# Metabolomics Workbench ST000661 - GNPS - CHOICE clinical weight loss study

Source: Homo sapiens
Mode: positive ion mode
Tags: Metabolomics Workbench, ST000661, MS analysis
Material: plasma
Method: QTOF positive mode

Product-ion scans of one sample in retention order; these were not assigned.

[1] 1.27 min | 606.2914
'606.290': 999
'547.220': 166
'583.282': 66
'547.250': 46
'104.106': 40
'550.255': 32
'412.044': 31
'411.040': 21
'548.335': 16
'218.021': 10
'218.031': 5

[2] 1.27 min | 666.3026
'666.305': 999
'367.190': 399
'606.279': 353
'606.308': 142
'547.209': 120
'503.184': 115
'104.107': 111
'550.258': 90
'503.210': 86
'547.195': 60

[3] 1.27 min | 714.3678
'520.339': 999
'714.363': 143
'184.073': 108
'502.328': 68

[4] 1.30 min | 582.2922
'582.295': 999
'523.220': 216
'343.197': 75
'104.110': 55
'522.222': 50
'526.256': 33
'526.292': 27
'580.496': 21
'479.179': 19
'184.075': 16
'502.361': 13
'104.126': 9

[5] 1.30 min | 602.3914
'544.339': 999
'184.072': 109
'602.390': 79
'526.330': 47
'104.109': 28

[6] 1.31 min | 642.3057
'642.307': 999
'582.283': 428
'343.197': 187
'479.190': 154
'526.263': 88
'463.194': 35
'523.203': 31
'104.107': 30
'436.097': 25
'240.113': 21
'296.058': 14
'640.279': 14
'582.222': 13
'162.943': 10

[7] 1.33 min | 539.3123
'539.315': 999
'502.332': 277
'455.185': 186
'104.109': 123
'502.259': 121
'537.610': 114
'319.192': 109
'509.776': 67
'104.122': 66
'184.074': 59
'162.946': 35
'242.913': 31
'346.016': 27
'240.099': 23
'195.039': 21
'371.053': 9
'337.274': 9
'240.121': 8

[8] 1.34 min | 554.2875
'413.269': 999
'554.289': 478
'503.193': 129
'91.055': 40
'184.075': 32
'507.247': 27
'209.133': 23
'145.102': 22

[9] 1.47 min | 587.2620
'587.267': 999
'542.205': 714
'393.037': 270
'195.037': 163
'486.149': 162
'527.158': 101
'217.018': 33
'439.088': 31
'83.050': 27

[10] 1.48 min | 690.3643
'496.339': 999
'184.073': 370
'690.370': 208
'478.326': 42

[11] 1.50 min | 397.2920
'149.023': 999
'380.211': 698
'397.291': 688
'195.031': 446
'271.157': 316
'150.028': 235
'271.149': 126
'268.091': 126
'193.076': 107
'250.080': 101
'121.070': 84
'309.242': 67
'235.061': 59
'114.137': 41

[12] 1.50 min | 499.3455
'499.348': 999
'184.074': 276
'186.078': 246
'185.076': 177
'187.080': 55
'481.339': 44
'195.034': 28
'327.020': 20
'59.070': 18
'127.004': 17
'125.002': 15
'481.328': 12
'105.114': 11
'104.109': 11
'86.105': 11
'167.065': 11
'59.086': 8
'88.106': 8

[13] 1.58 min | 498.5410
'184.074': 999
'480.335': 538
'185.077': 440
'186.078': 360
'104.108': 272
'105.111': 95
'125.000': 91
'496.770': 60
'315.280': 60
'86.098': 60
'478.326': 31
'106.114': 30
'421.261': 28
'314.278': 25
'166.063': 24
'127.006': 23
'313.275': 22
'126.004': 21

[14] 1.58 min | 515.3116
'515.312': 999
'478.331': 164
'104.108': 123
'313.275': 69
'485.776': 69
'431.193': 59
'478.261': 37
'162.949': 35
'419.189': 29
'475.214': 25
'86.098': 21
'316.951': 21
'419.256': 18
'476.770': 15
'295.192': 15
'236.986': 13
'449.205': 13
'375.159': 12

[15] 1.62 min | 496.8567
'184.074': 999
'478.329': 377
'104.109': 243
'125.001': 115
'86.098': 72
'313.275': 54
'494.763': 28
'166.062': 26
'258.111': 25
'60.084': 21

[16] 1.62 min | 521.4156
'521.417': 999
'462.256': 954
'184.077': 701
'461.179': 333
'377.083': 251
'185.073': 223
'461.257': 222
'461.278': 185
'104.108': 172
'391.352': 137
'69.071': 136
'316.284': 123
'405.113': 104
'129.057': 78
'503.429': 77
'223.170': 77
'105.113': 35
'124.999': 29

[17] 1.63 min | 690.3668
'496.339': 999
'690.366': 136
'184.073': 107
'478.329': 54
'104.109': 23

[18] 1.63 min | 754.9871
'754.991': 999
'478.323': 332
'496.347': 293
'184.077': 203
'518.314': 199
'104.107': 68
'313.279': 34
'496.319': 29

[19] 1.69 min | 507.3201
'195.036': 999
'466.152': 980
'478.326': 706
'104.107': 365
'447.196': 332
'496.347': 311
'462.279': 300
'504.331': 274
'431.181': 181
'457.204': 149
'449.200': 148
'427.348': 144
'365.199': 133
'184.072': 118
'431.191': 109
'313.277': 93
'293.179': 90
'241.118': 81

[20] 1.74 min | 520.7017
'184.073': 999
'104.113': 254
'461.255': 158
'315.276': 65
'184.100': 25

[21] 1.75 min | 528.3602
'528.362': 999
'469.288': 393
'339.292': 87
'104.108': 79
'425.267': 77
'478.326': 48
'498.784': 40
'161.018': 34
'427.018': 27
'526.702': 27
'184.077': 24
'510.304': 20
'86.101': 20
'321.209': 16
'510.391': 13
'131.009': 8

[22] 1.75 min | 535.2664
'535.268': 999
'59.065': 231
'59.074': 101
'256.963': 76
'476.208': 62
'414.952': 39

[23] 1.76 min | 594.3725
'594.368': 999
'184.074': 249
'535.279': 90
'534.286': 61
'535.292': 56
'419.178': 47
'431.187': 43
'104.109': 28
'146.980': 25
'162.944': 23
'195.040': 13
'86.102': 13
'522.351': 13
'478.248': 12
'104.118': 10
'478.263': 9
'125.000': 8
'497.095': 6

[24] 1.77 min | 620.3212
'620.321': 999
'560.302': 130
'504.274': 65
'104.109': 54
'457.204': 49
'445.202': 34
'501.227': 30
'321.212': 28
'184.074': 22
'162.947': 14
'236.990': 8
'294.044': 7
'475.206': 6
'618.368': 6
'282.042': 6

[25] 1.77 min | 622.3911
'184.074': 999
'562.310': 82
'560.297': 80
'504.273': 42
'104.107': 40
'563.289': 33
'186.079': 30
'459.207': 26
'503.231': 25
'447.207': 24
'458.203': 21
'428.012': 21

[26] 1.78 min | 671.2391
'195.037': 999
'671.243': 655
'116.970': 109
'555.114': 35

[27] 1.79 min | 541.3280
'541.328': 999
'504.341': 97
'511.789': 80
'104.111': 79
'339.284': 70
'86.109': 63
'321.208': 58
'240.100': 50
'440.165': 45
'296.057': 37
'184.073': 37
'457.224': 35
'316.955': 29
'162.944': 28
'504.284': 24
'500.197': 24
'457.199': 17
'502.786': 12

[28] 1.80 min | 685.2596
'195.035': 999
'685.258': 489
'116.968': 101
'435.172': 34
'229.003': 25
'479.098': 24
'491.307': 23

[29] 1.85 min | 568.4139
'510.356': 999
'184.073': 305
'492.347': 60
'507.220': 34
'508.334': 29

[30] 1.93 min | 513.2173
'457.151': 999
'513.218': 633
'184.074': 267
'319.197': 117
'232.984': 97
'393.177': 35
'510.356': 35
'327.294': 32
'250.987': 28
'125.000': 28

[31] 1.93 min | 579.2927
'579.301': 999
'391.011': 149
'549.318': 137
'59.066': 128
'279.115': 65
'335.175': 54
'327.072': 53
'519.231': 45
'465.175': 21
'147.021': 18

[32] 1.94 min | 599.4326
'319.194': 999
'526.292': 219
'581.248': 209
'337.204': 202
'319.218': 195
'470.222': 160
'163.114': 144
'184.072': 118
'470.245': 113
'539.186': 91
'436.263': 91
'364.189': 83
'510.354': 59
'219.175': 58
'104.110': 40
'458.758': 37

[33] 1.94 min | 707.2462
'457.152': 999
'707.244': 848
'513.216': 531
'427.012': 509
'217.016': 113
'548.799': 55
'445.017': 35
'512.348': 34
'324.913': 30
'457.196': 29
'513.351': 23
'232.984': 20

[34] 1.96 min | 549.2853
'59.065': 999
'490.245': 862
'184.073': 398
'435.161': 297
'104.108': 222
'185.074': 129
'547.557': 111
'59.091': 91
'86.101': 88
'229.000': 72
'489.244': 70
'166.063': 41

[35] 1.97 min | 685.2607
'195.036': 999
'685.257': 448
'116.967': 101
'134.980': 47
'629.188': 39
'116.978': 28
'491.365': 23

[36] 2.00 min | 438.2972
'438.295': 999
'266.283': 183
'284.293': 152
'420.288': 93
'403.318': 58
'319.199': 51
'364.261': 41
'378.238': 28
'155.013': 27
'83.090': 17
'116.968': 5

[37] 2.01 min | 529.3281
'529.328': 999
'492.342': 202
'104.110': 155
'162.957': 150
'499.796': 150
'327.287': 96
'489.228': 92
'445.198': 73
'433.205': 58
'136.931': 43
'492.275': 41
'236.989': 28
'232.978': 28
'242.910': 28
'192.959': 19
'335.123': 17
'203.063': 13
'180.956': 12

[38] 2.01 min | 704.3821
'510.354': 999
'704.378': 181
'184.074': 105
'492.340': 71

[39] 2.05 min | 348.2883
'307.194': 999
'348.291': 625
'313.273': 99
'325.209': 92
'95.089': 47
'195.034': 41
'331.288': 40
'331.267': 35
'211.086': 28
'330.241': 26
'116.972': 26
'313.237': 26
'313.295': 26
'151.063': 24
'265.133': 24
'245.005': 23
'221.154': 22
'61.033': 21

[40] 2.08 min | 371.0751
'195.036': 999
'116.970': 612
'329.006': 406
'355.069': 190
'310.995': 157
'268.950': 134
'134.977': 64
'266.999': 54
'353.055': 45
'295.002': 43
'159.016': 41
'293.002': 35
'152.988': 34
'281.050': 34
'118.984': 30
'73.051': 26
'250.991': 26
'184.854': 24

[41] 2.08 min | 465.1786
'465.176': 999
'259.012': 479
'213.052': 384
'283.053': 169
'357.077': 135
'147.023': 110
'195.042': 90
'223.072': 82
'195.058': 60
'282.052': 52
'431.085': 51
'409.122': 50
'373.093': 47
'225.060': 46
'113.005': 46
'224.069': 37
'207.034': 35
'357.057': 35

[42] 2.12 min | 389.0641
'195.036': 999
'116.969': 390
'371.056': 169
'134.980': 47
'389.066': 46
'152.989': 21

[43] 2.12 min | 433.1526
'433.153': 999
'377.090': 194
'321.031': 114
'244.997': 51
'147.117': 48
'335.180': 35
'223.051': 28
'279.116': 23
'215.146': 20
'147.020': 19
'271.207': 16
'83.051': 12
'57.075': 11
'245.012': 10
'193.041': 10
'347.068': 9
'163.017': 9
'195.036': 9

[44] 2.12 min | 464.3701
'292.299': 999
'267.997': 672
'447.345': 556
'282.054': 497
'310.309': 434
'171.138': 322
'224.062': 295
'208.030': 284
'223.172': 270
'339.205': 242
'300.056': 228
'371.121': 190
'223.065': 172
'281.052': 165
'464.371': 142
'356.066': 124
'298.094': 57
'123.138': 36

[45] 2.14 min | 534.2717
'433.154': 999
'534.275': 377
'377.092': 205
'321.030': 60
'244.999': 53
'489.222': 40
'147.023': 40

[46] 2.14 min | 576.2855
'576.286': 999
'433.155': 462
'516.218': 174
'431.803': 85
'489.222': 68
'88.075': 58
'244.993': 32
'377.091': 30
'119.087': 22
'88.085': 19

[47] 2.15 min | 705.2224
'511.202': 999
'705.222': 997
'217.020': 359
'455.134': 215
'455.159': 36
'448.989': 30

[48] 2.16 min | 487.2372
'487.234': 999
'427.011': 899
'235.109': 311
'324.907': 258
'281.071': 236
'232.983': 143
'217.101': 125
'342.919': 83
'151.051': 50
'146.874': 47
'148.893': 44
'250.997': 39
'445.029': 30
'428.730': 25
'178.999': 20
'445.044': 19

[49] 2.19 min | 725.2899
'725.280': 999
'469.058': 828
'237.082': 647
'531.373': 354
'195.037': 231
'427.008': 228
'667.290': 180
'705.228': 123
'411.036': 112
'530.366': 107
'487.059': 102
'472.314': 101
'605.115': 86
'324.907': 63
'665.369': 60
'116.969': 22
'217.050': 17

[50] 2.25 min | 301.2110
'301.211': 999
'259.080': 74

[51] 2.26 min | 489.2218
'489.226': 999
'232.981': 330
'294.996': 232
'148.889': 174
'377.091': 120
'250.991': 49
'276.985': 44
'237.079': 41
'147.023': 21
'233.003': 13

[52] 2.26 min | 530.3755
'489.222': 999
'232.983': 263
'530.370': 145
'507.230': 50
'471.304': 49
'146.872': 30
'489.326': 27
'341.306': 26
'148.889': 24
'429.139': 22

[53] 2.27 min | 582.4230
'524.367': 999
'184.071': 287
'184.084': 103
'522.757': 50

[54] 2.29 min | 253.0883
'195.035': 999
'116.969': 785
'59.065': 409
'253.091': 88
'134.978': 82
'114.954': 44
'152.990': 29
'88.937': 25

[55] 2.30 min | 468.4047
'433.365': 999
'415.356': 351
'468.405': 233
'451.376': 46
'391.368': 43

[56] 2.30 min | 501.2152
'501.209': 999
'377.090': 595
'433.161': 473
'321.024': 177
'433.136': 82
'321.040': 35
'223.050': 30

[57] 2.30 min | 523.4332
'505.423': 999
'184.076': 563
'463.311': 510
'523.434': 407
'201.164': 336
'463.160': 255
'455.147': 253
'189.162': 244

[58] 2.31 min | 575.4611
'411.178': 999
'557.465': 775
'195.042': 535
'539.455': 382
'474.243': 358
'277.220': 273
'515.280': 248
'429.192': 227
'429.173': 113
'417.157': 112
'59.069': 84

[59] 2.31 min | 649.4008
'631.354': 999
'184.072': 899
'104.104': 406
'299.136': 344
'195.060': 185

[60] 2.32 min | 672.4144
'672.424': 999
'613.365': 331
'489.362': 307
'613.347': 159
'564.352': 101
'478.194': 93
'184.073': 80
'489.340': 47
'104.112': 33
'655.310': 27

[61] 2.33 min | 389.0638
'195.036': 999
'116.969': 355
'371.054': 155
'134.979': 45
'389.063': 44
'152.989': 24
'329.002': 21

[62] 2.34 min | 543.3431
'543.344': 999
'184.074': 101
'104.108': 94
'506.356': 81
'341.301': 57
'459.221': 49
'513.804': 40
'513.824': 40
'506.377': 33
'506.294': 31
'447.219': 30
'447.288': 29
'541.618': 24
'125.000': 20
'162.948': 14
'166.068': 13
'503.244': 13
'316.956': 12

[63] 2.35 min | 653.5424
'653.548': 999
'524.377': 141
'623.328': 123
'184.073': 106
'104.107': 105
'643.362': 94
'459.238': 79
'186.076': 67
'185.080': 67
'59.063': 66
'635.307': 62
'200.099': 52
'636.297': 31
'563.319': 29
'59.070': 28
'512.400': 28
'459.271': 26
'195.037': 17

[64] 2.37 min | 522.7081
'504.353': 999
'184.074': 873
'520.702': 423
'487.423': 246
'104.111': 170
'166.067': 96

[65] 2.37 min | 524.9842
'184.074': 999
'506.362': 487
'104.109': 223
'507.363': 89
'125.001': 71
'341.305': 67
'86.098': 50
'522.725': 38
'447.276': 35
'258.111': 33
'185.074': 23
'522.755': 21

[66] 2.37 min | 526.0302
'184.074': 999
'507.360': 412
'185.075': 246
'104.110': 220
'523.719': 98
'105.112': 64
'125.001': 56
'86.101': 28

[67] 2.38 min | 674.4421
'674.438': 999
'184.073': 362
'616.181': 275
'547.391': 28

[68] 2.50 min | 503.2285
'377.091': 999
'503.230': 862
'321.031': 681
'433.148': 500
'147.021': 311
'444.980': 92
'175.011': 39
'433.191': 30

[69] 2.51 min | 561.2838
'561.284': 999
'501.266': 152
'459.222': 145
'501.237': 101
'520.262': 69
'59.068': 64
'59.062': 62
'544.217': 53
'479.207': 33
'195.035': 32
'477.241': 16

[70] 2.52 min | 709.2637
'427.012': 999
'709.270': 973
'324.906': 205
'515.241': 68
'445.026': 64
'324.926': 49
'232.985': 43
'701.430': 43
'691.249': 42
'366.952': 31
'515.256': 27
'342.924': 22

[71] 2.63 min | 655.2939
'638.309': 999
'582.246': 415
'526.183': 100
'581.242': 91
'637.305': 59
'525.180': 39
'337.023': 27
'393.086': 21
'394.088': 20

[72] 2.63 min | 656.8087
'639.314': 999
'637.305': 685
'583.251': 350
'582.247': 312
'581.244': 307
'526.184': 126
'527.186': 126
'656.813': 117
'638.307': 100
'525.183': 99
'337.023': 61
'654.333': 48
'393.090': 45
'394.092': 43
'470.122': 30
'338.025': 25
'469.110': 21

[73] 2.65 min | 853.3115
'853.317': 999
'659.287': 679
'217.019': 338
'793.225': 22
'657.192': 17
'790.536': 15

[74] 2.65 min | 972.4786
'637.306': 999
'654.331': 270
'972.483': 171
'581.243': 136
